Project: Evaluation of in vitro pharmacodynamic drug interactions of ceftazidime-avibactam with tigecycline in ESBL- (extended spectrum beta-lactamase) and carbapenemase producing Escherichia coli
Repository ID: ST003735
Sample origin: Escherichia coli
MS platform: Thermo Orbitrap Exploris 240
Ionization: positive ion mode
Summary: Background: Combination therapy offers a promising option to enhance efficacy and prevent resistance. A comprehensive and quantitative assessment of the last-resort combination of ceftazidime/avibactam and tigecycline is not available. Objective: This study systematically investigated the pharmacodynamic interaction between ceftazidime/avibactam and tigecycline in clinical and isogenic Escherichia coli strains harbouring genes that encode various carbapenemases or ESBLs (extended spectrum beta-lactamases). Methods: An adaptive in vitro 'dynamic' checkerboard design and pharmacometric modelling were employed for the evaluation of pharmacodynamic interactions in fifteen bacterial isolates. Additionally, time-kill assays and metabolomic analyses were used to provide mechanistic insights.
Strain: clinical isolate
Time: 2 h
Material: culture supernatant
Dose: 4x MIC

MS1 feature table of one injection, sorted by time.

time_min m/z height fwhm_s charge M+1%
1.75 382.1394 3.8e6 5 1 25
1.75 209.0919 2.8e6 6 - -
1.75 782.5371 2.0e6 18 1 64
1.75 784.5532 1.6e6 18 1 54
1.75 245.1940 1.2e6 24 - -
1.75 364.1287 1.1e6 5 - -
1.75 655.4376 1.0e6 13 1 37
1.75 303.1547 9.8e5 4 - -
1.75 263.1496 7.1e5 6 - -
1.75 330.2294 6.8e5 12 - -
1.75 226.1185 6.5e5 5 - -
1.75 626.3169 5.3e5 5 - -
1.77 768.5215 2.1e6 14 1 54
1.77 560.4009 1.1e6 16 - -
1.77 245.1966 5.5e5 18 - -
1.78 290.1132 1.4e6 5 - -
1.78 245.1777 1.4e6 14 - -
1.78 120.0653 1.4e6 185 - -
1.78 881.6053 1.1e6 10 1 49
1.78 220.1178 8.4e5 6 - -
1.78 351.1545 7.9e5 4 - -
1.78 129.0657 7.8e5 5 - -
1.78 156.1129 5.9e5 6 - -
1.80 247.1927 8.4e5 17 - -
1.80 573.3484 5.8e5 15 - -
1.81 385.1966 4.8e6 17 1 20
1.81 643.4378 1.4e6 15 - -
1.81 245.1923 1.2e6 17 - -
1.81 629.3743 1.1e6 10 1 35
1.81 176.0916 9.6e5 4 - -
1.81 369.1653 9.5e5 17 - -
1.81 158.0810 7.9e5 5 - -
1.81 505.3015 7.5e5 14 - -
1.81 383.2285 6.3e5 15 - -
1.81 663.3589 5.2e5 6 - -
1.83 360.1585 5.4e6 8 1 18
1.83 604.3365 2.1e6 7 1 26
1.83 192.1018 1.3e6 9 - -
1.83 516.3387 9.9e5 10 1 30
1.83 175.1075 7.8e5 8 - -
1.83 483.2599 5.1e5 7 - -
1.84 227.0814 1.9e6 5 - -
1.84 510.3281 1.7e6 26 - -
1.84 179.1177 1.3e6 6 - -
1.84 602.2845 1.1e6 9 1 31
1.84 419.1809 1.1e6 6 - -
1.84 167.1177 1.0e6 15 - -
1.84 638.3205 5.3e5 7 - -
1.86 272.1603 2.7e6 13 1 18
1.86 489.2736 1.9e6 5 - -
1.86 149.1072 1.6e6 10 - -
1.86 122.0729 1.2e6 5 - -
1.86 267.1702 5.1e5 7 - -
1.88 137.1071 2.0e6 7 - -
1.88 400.2551 9.4e5 7 - -
1.88 756.5216 8.7e5 16 - -
1.89 473.2754 2.5e6 12 1 27
1.89 101.1072 1.5e6 7 - -
1.89 479.2625 1.0e6 14 1 22
1.89 378.1481 9.0e5 6 - -
1.89 350.2065 8.0e5 18 - -
1.89 352.1322 5.9e5 7 - -
1.89 613.3909 5.3e5 17 - -
1.91 463.2886 2.4e6 15 1 21
1.91 323.1387 2.1e6 5 1 18
1.91 195.0763 1.3e6 5 - -
1.91 212.1028 1.0e6 5 - -
1.91 691.4494 9.3e5 8 1 41
1.91 315.2104 6.5e5 22 - -
1.92 320.1237 4.8e6 6 1 23
1.92 105.0697 4.6e6 6 - -
1.92 122.0962 3.8e6 5 - -
1.92 302.1131 1.7e6 7 - -
1.92 487.3120 1.3e6 13 - -
1.92 459.2598 1.2e6 36 - -
1.92 378.2383 9.6e5 8 - -
1.92 564.3018 6.3e5 6 - -
1.92 631.4378 5.0e5 17 - -
1.94 360.2125 1.7e6 80 1 26
1.94 434.2390 5.8e5 6 - -
1.95 227.1025 3.7e6 7 - -
1.95 507.2419 8.9e5 7 1 32
1.95 473.2964 8.2e5 17 - -
1.95 519.2444 7.9e5 13 - -
1.95 511.3316 6.2e5 28 - -
1.95 503.2166 6.0e5 15 - -
1.97 340.1864 3.9e6 17 1 19
1.97 199.1440 2.7e6 66 - -
1.97 175.0864 9.8e5 6 - -
1.97 582.3123 9.7e5 11 - -
1.97 681.4170 8.7e5 14 1 67
1.97 251.1568 8.3e5 16 - -
1.97 201.1596 7.6e5 7 - -
1.98 584.3646 4.3e6 10 1 31
1.98 70.0650 3.5e6 68 - -
1.98 590.3297 1.1e6 12 - -
1.98 231.1621 5.3e5 10 - -
1.98 586.4166 5.2e5 8 - -
1.98 203.1388 5.1e5 13 - -
2.00 471.2445 2.3e6 34 1 27
2.00 429.2340 5.3e5 21 - -
2.03 120.0806 1.7e6 12 - -
2.03 440.1813 1.5e6 9 1 31
2.03 298.1758 1.1e6 9 - -
2.03 226.1185 7.5e5 7 - -
2.03 324.2026 6.0e5 7 - -
2.04 273.1266 1.6e6 9 - -
2.04 719.4692 1.5e6 9 - -
2.04 97.0759 9.2e5 6 - -
2.04 216.1422 6.9e5 38 - -
2.04 371.2073 6.6e5 12 - -
2.06 323.1388 1.6e6 7 1 29
2.06 305.1704 8.5e5 18 - -
2.06 87.0996 7.0e5 27 - -
2.06 228.4186 6.0e5 8 - -
2.06 344.3418 5.0e5 9 - -
2.08 671.4693 4.9e6 11 1 35
2.08 659.4694 4.5e6 13 1 37
2.08 588.4322 4.3e6 10 1 33
2.08 382.2100 2.8e6 9 1 26
2.08 344.2651 2.5e6 9 - -
2.08 344.2400 2.1e6 8 - -
2.08 251.1411 9.6e5 25 - -
2.08 314.1709 9.5e5 13 - -
2.08 339.1661 6.0e5 22 - -
2.09 574.4171 4.2e6 10 1 35
2.09 366.2359 3.5e6 11 1 20
2.09 293.1130 2.9e6 6 1 21
2.09 165.1021 1.4e6 9 - -
2.09 76.3895 7.7e5 5 - -
2.09 720.4721 5.3e5 7 - -
2.11 709.4824 3.9e6 7 1 35
2.11 345.2513 2.8e6 8 - -
2.11 86.0948 2.4e6 13 - -
2.11 707.4667 1.4e6 8 1 43
2.11 725.4564 8.7e5 6 - -
2.11 326.2435 7.4e5 9 - -
2.11 679.4376 6.9e5 13 - -
2.11 86.0641 5.9e5 10 - -
2.11 608.4011 5.0e5 13 - -
2.12 185.1647 3.3e6 11 1 15
2.12 130.0861 1.1e6 7 - -
2.12 585.4328 7.7e5 11 - -
2.12 606.3871 5.8e5 11 - -
2.12 623.4198 5.1e5 13 - -
2.14 132.1017 5.7e6 25 - -
2.14 120.0806 2.0e6 7 - -
2.14 212.1028 1.2e6 6 - -
2.14 247.1110 8.6e5 12 - -
2.14 281.1765 5.7e5 5 - -
2.15 392.1813 3.0e6 12 - -
2.15 135.0915 1.1e6 6 - -
2.15 170.0810 1.1e6 8 - -
2.15 419.1808 1.0e6 10 - -
2.15 231.1638 8.5e5 24 - -
2.15 346.1429 6.9e5 18 - -
2.15 269.1858 6.0e5 8 - -
2.17 364.2205 1.6e6 11 - -
2.17 622.4165 1.3e6 13 - -
2.19 380.1944 1.0e6 12 - -
2.20 70.0639 2.4e6 14 1 11
2.20 277.1216 1.9e6 11 1 16
2.20 102.1024 1.3e6 6 - -
2.20 705.4511 6.2e5 9 - -
2.20 780.5214 6.0e5 12 1 61
2.20 85.5602 5.2e5 9 - -
2.20 647.3752 5.2e5 10 - -
2.20 279.1579 5.1e5 8 - -
2.22 211.1440 2.5e6 28 1 14
2.22 343.2357 2.4e6 9 - -
2.22 183.1490 1.3e6 12 - -
2.22 369.2131 1.2e6 13 - -
2.22 456.2337 1.2e6 9 1 22
2.22 414.2790 1.2e6 11 - -
2.22 601.3435 1.2e6 20 - -
2.22 231.1767 9.2e5 24 - -
2.22 393.1848 8.1e5 13 - -
2.22 712.4112 7.0e5 7 - -
2.22 650.3465 6.7e5 8 - -
2.22 677.4217 5.8e5 5 - -
2.23 657.4537 3.5e6 14 1 29
2.23 408.2490 2.1e6 9 1 31
2.23 592.3810 1.9e6 10 1 28
2.23 306.1444 1.6e6 10 1 20
2.23 570.3853 1.5e6 7 1 31
2.23 215.1025 1.1e6 17 - -
2.23 323.1387 9.1e5 8 - -
2.25 120.0807 3.2e6 12 - -
2.25 251.1414 1.2e6 28 - -
2.25 231.1623 1.2e6 22 - -
2.25 271.1651 1.0e6 8 1 26
2.25 219.0796 8.1e5 9 - -
2.25 133.0316 6.8e5 169 - -
2.25 557.3325 5.4e5 10 - -
2.26 669.4535 3.3e6 12 1 37
2.26 123.0915 7.5e5 11 - -
2.26 303.1699 6.3e5 6 - -
2.28 649.3433 1.2e6 7 - -
2.28 289.1392 9.5e5 7 - -
2.28 279.1805 8.8e5 8 - -
2.28 594.3846 5.8e5 7 - -
2.28 280.1674 5.0e5 7 - -
2.29 514.3229 1.7e6 45 1 30
2.29 482.2968 1.6e6 10 1 27
2.29 136.0616 1.3e6 7 - -
2.29 410.1707 1.2e6 10 1 23
2.29 768.5215 9.0e5 8 1 56
2.29 470.2968 8.8e5 61 1 36
2.29 224.0916 6.2e5 7 - -
2.29 362.2105 5.6e5 8 - -
2.29 229.1615 5.3e5 16 - -
2.31 372.1842 1.5e6 20 - -
2.32 377.1451 1.3e6 7 1 23
2.34 259.1286 6.2e5 10 - -
2.34 233.1282 5.8e5 13 - -
2.34 233.1741 5.2e5 27 - -
2.36 300.1550 1.8e6 14 1 18
2.36 465.2468 6.3e5 9 - -
2.36 539.2854 5.4e5 14 1 45
2.37 505.3014 5.8e6 12 1 31
2.37 139.0500 2.7e6 8 1 7
2.37 754.5059 1.8e6 11 1 49
2.37 378.2384 1.2e6 11 - -
2.37 337.2230 1.1e6 23 - -
2.37 677.4342 9.2e5 9 1 44
2.37 449.2729 8.8e5 11 - -
2.37 374.1707 7.3e5 13 - -
2.37 229.1620 6.8e5 16 - -
2.37 229.1481 6.1e5 9 - -
2.37 321.1917 5.2e5 9 - -
2.39 74.0963 1.2e6 11 - -
2.39 231.1776 7.8e5 13 - -
2.40 277.1178 2.8e6 12 1 17
2.40 209.1283 9.5e5 16 - -
2.40 604.3332 7.6e5 10 - -
2.40 599.3276 5.7e5 23 1 33
2.42 245.1771 3.7e6 7 - -
2.42 288.0975 1.6e6 6 - -
2.42 544.3334 1.2e6 15 1 26
2.42 374.2283 8.8e5 59 - -
2.42 356.2652 8.7e5 10 - -
2.42 507.2808 5.3e5 8 - -
2.43 306.1081 1.9e6 6 1 21
2.43 657.3959 1.6e6 20 - -
2.43 360.1949 1.6e6 12 1 25
2.43 521.2963 8.4e5 9 - -
2.43 525.3752 6.8e5 8 - -
2.43 303.1911 6.6e5 11 - -
2.43 553.2288 6.5e5 9 - -
2.43 377.2261 6.4e5 12 - -
2.43 698.3955 6.3e5 12 - -
2.45 132.1017 5.1e6 7 - -
2.45 615.3587 4.5e6 10 1 33
2.45 572.4008 3.6e6 9 1 32
2.45 246.1828 3.4e6 19 1 9
2.45 550.2863 1.8e6 5 1 36
2.45 489.3641 1.1e6 10 1 41
2.45 268.1037 1.1e6 7 - -
2.45 323.1387 1.0e6 7 - -
2.45 228.4164 8.2e5 29 - -
2.45 618.3488 6.2e5 11 1 50
2.45 153.1021 5.4e5 18 - -
2.46 305.1492 1.4e6 9 - -
2.46 537.3753 1.2e6 7 1 21
2.46 87.0996 1.2e6 5 - -
2.46 61.2969 1.0e6 19 - -
2.46 659.4326 7.5e5 31 - -
2.46 621.3231 6.9e5 21 - -
2.46 511.3592 6.3e5 6 - -
2.46 76.0392 5.6e5 32 - -
2.46 187.1439 5.3e5 15 - -
2.46 397.2440 5.2e5 7 - -
2.48 376.2227 2.7e6 11 - -
2.48 199.1803 2.0e6 19 1 14
2.48 560.4012 1.8e6 22 1 35
2.48 576.3957 8.5e5 9 1 36
2.49 245.1940 3.5e6 20 - -
2.49 358.2080 1.4e6 7 1 19
2.49 426.3070 7.3e5 7 - -
2.49 445.3016 7.0e5 12 - -
2.49 562.3800 6.9e5 17 - -
2.51 245.1743 1.6e6 11 - -
2.51 558.3855 1.4e6 17 1 39
2.51 574.4168 1.2e6 13 1 34
2.51 658.3995 7.3e5 14 - -
2.51 590.3541 6.3e5 17 - -
2.51 185.1282 5.9e5 17 - -
2.53 245.1782 3.6e6 14 - -
2.53 245.1987 1.1e6 20 - -
2.53 245.1707 7.2e5 14 - -
2.54 118.1225 1.5e6 7 - -
2.54 392.1925 1.4e6 7 1 25
2.54 89.0418 8.4e5 6 - -
2.54 851.5583 7.1e5 9 - -
2.54 435.2575 6.7e5 10 - -
2.56 245.1792 2.6e6 8 - -
2.56 231.1623 8.7e5 8 - -
2.56 245.1350 6.7e5 13 - -
2.57 268.1290 3.4e6 10 1 17
2.57 251.1412 1.7e6 23 - -
2.57 245.2390 7.8e5 18 - -
2.57 258.1444 7.7e5 18 - -
2.57 273.1319 5.8e5 16 - -
2.59 227.1389 2.9e6 17 1 14
2.59 461.2730 1.5e6 16 1 33
2.59 477.2466 1.0e6 10 - -
2.59 566.3655 9.9e5 33 - -
2.59 580.3818 9.2e5 8 1 37
2.59 498.3280 7.9e5 11 - -
2.60 740.4905 2.3e6 11 1 37
2.60 306.1080 1.0e6 7 - -
2.60 94.0650 8.3e5 9 - -
2.60 186.1024 6.6e5 9 - -
2.62 578.3654 3.0e6 16 1 35
2.62 468.2448 1.1e6 13 - -
2.62 366.1787 1.1e6 13 - -
2.62 715.4221 1.1e6 20 1 36
2.62 231.1766 7.5e5 16 - -
2.62 641.4222 7.2e5 23 - -
2.62 288.0976 6.5e5 7 - -
2.62 233.1741 5.0e5 18 - -
2.64 287.1599 2.6e6 28 1 18
2.64 229.1484 6.1e5 7 - -
2.65 132.1017 5.2e6 23 - -
2.67 183.1126 1.7e6 16 1 12
2.67 109.0759 5.4e5 11 - -
2.68 293.1129 2.9e6 19 1 23
2.68 766.5058 2.3e6 17 1 53
2.68 405.1654 8.1e5 26 - -
2.68 677.4199 6.9e5 7 1 31
2.68 259.1108 6.6e5 12 - -
2.68 115.0864 5.5e5 14 - -
2.70 229.1182 5.5e6 13 1 15
2.70 457.2289 2.2e6 13 1 26
2.70 329.2200 2.2e6 15 - -
2.70 385.2806 1.4e6 10 1 15
2.70 627.3705 5.5e5 12 - -
2.71 643.4379 3.2e6 34 1 34
2.71 556.3697 2.2e6 37 1 36
2.71 169.1334 8.4e5 14 - -
2.73 328.2327 1.4e6 10 - -
2.73 251.1566 1.4e6 30 - -
2.73 403.1529 6.5e5 12 - -
2.73 328.2063 5.8e5 17 - -
2.74 300.1550 1.5e6 18 - -
2.74 163.1229 6.2e5 8 - -
2.76 330.2291 2.6e6 19 - -
2.76 130.0497 1.3e6 158 - -
2.76 231.1626 1.2e6 16 - -
2.76 521.2236 7.9e5 11 1 32
2.76 653.3858 7.4e5 15 - -
2.77 326.1707 1.3e6 19 1 26
2.77 180.1494 6.9e5 7 - -
2.77 604.3331 5.7e5 9 - -
2.77 275.1024 5.6e5 6 - -
2.77 81.0333 5.1e5 8 - -
2.79 369.1653 5.6e6 21 - -
2.79 120.0806 1.8e6 11 - -
2.79 166.0722 1.0e6 8 - -
2.79 647.3274 5.4e5 11 1 50
2.80 360.1952 4.6e6 14 1 19
2.80 254.1172 8.6e5 24 - -
2.82 61.0395 1.6e6 7 - -
2.82 124.0391 1.3e6 18 - -
2.82 280.1674 5.2e5 9 - -
2.82 687.4097 5.1e5 13 - -
2.82 594.3851 5.0e5 11 - -
2.84 325.1754 1.6e6 20 1 19
2.84 539.3181 1.2e6 19 1 24
2.84 183.1490 9.0e5 14 - -
2.84 578.3178 8.4e5 10 - -
2.84 253.1538 6.1e5 19 - -
2.85 370.1686 1.1e6 17 - -
2.85 749.4064 1.0e6 10 1 38
2.85 62.7879 5.1e5 17 - -
2.87 247.1188 1.5e6 17 - -
2.87 288.0975 1.0e6 7 - -
2.87 251.0957 5.0e5 19 - -
2.88 306.1081 1.9e6 7 1 29
2.88 156.1130 9.3e5 9 - -
2.88 272.1390 6.1e5 9 - -
2.90 558.3277 1.9e6 19 1 41
2.90 251.1418 1.6e6 17 - -
2.90 251.1431 1.4e6 12 - -
2.90 251.1611 1.1e6 26 - -
2.91 164.0704 6.6e5 9 - -
2.91 702.4100 5.6e5 18 - -
2.93 721.3869 1.5e6 16 1 55
2.96 240.1017 5.9e6 13 - -
2.96 378.2132 1.0e6 19 - -
2.96 741.4281 7.2e5 9 1 69
2.96 151.0864 5.9e5 12 - -
2.97 408.2489 5.9e6 12 1 26
2.97 104.1068 5.6e6 6 - -
2.97 350.2071 4.7e6 13 1 22
2.97 644.3754 1.8e6 9 1 36
2.97 701.4071 1.2e6 23 - -
2.97 554.2814 5.8e5 20 1 50
2.97 206.1174 5.8e5 14 - -
2.99 114.0660 4.0e6 6 - -
